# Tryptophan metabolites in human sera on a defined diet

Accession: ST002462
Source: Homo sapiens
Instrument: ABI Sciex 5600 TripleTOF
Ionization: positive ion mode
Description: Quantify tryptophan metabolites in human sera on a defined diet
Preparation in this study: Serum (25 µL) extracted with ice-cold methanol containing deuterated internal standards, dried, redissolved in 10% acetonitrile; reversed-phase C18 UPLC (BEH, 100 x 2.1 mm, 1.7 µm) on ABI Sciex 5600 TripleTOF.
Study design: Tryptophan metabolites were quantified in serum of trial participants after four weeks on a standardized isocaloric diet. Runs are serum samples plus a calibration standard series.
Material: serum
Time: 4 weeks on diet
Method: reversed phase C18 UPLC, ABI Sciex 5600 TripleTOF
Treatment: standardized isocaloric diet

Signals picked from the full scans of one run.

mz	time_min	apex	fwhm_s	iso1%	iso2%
137.075	8.32	1.4e2	23	-	-
99.052	8.32	1.0e2	14	-	-
449.332	8.36	6.5e2	14	-	-
299.178	8.36	5.9e2	30	-	-
97.973	8.36	5.0e2	34	-	-
219.124	8.36	4.6e2	9	-	-
213.134	8.36	3.7e2	21	-	-
266.205	8.36	3.7e2	14	-	-
95.093	8.36	3.5e2	9	-	-
93.078	8.36	3.2e2	14	-	-
300.181	8.36	3.0e2	25	-	-
140.083	8.36	2.8e2	23	-	-
235.160	8.36	2.4e2	12	-	-
427.347	8.36	2.4e2	14	-	-
167.934	8.36	2.2e2	16	-	-
81.076	8.36	2.0e2	12	-	-
256.222	8.36	2.0e2	9	-	-
172.997	8.36	1.8e2	21	-	-
191.126	8.36	1.8e2	32	-	-
163.126	8.36	1.7e2	16	-	-
176.991	8.36	1.6e2	9	-	-
223.122	8.36	1.5e2	16	-	-
358.247	8.36	1.5e2	14	-	-
221.179	8.36	1.4e2	21	-	-
307.190	8.36	1.3e2	14	-	-
253.209	8.36	1.2e2	23	-	-
293.174	8.36	1.2e2	18	-	-
102.964	8.36	1.1e2	23	-	-
133.042	8.36	1.0e2	37	-	-
127.973	8.36	9.9e1	21	-	-
83.056	8.36	9.7e1	41	-	-
163.957	8.36	9.2e1	32	-	-
301.181	8.36	9.1e1	25	-	-
275.926	8.36	8.7e1	16	-	-
158.019	8.36	8.5e1	16	-	-
278.207	8.40	5.5e2	9	-	-
262.890	8.40	1.2e2	32	-	-
253.174	8.40	1.2e2	23	-	-
186.005	8.43	1.5e2	37	-	-
365.289	8.47	1.1e3	14	-	-
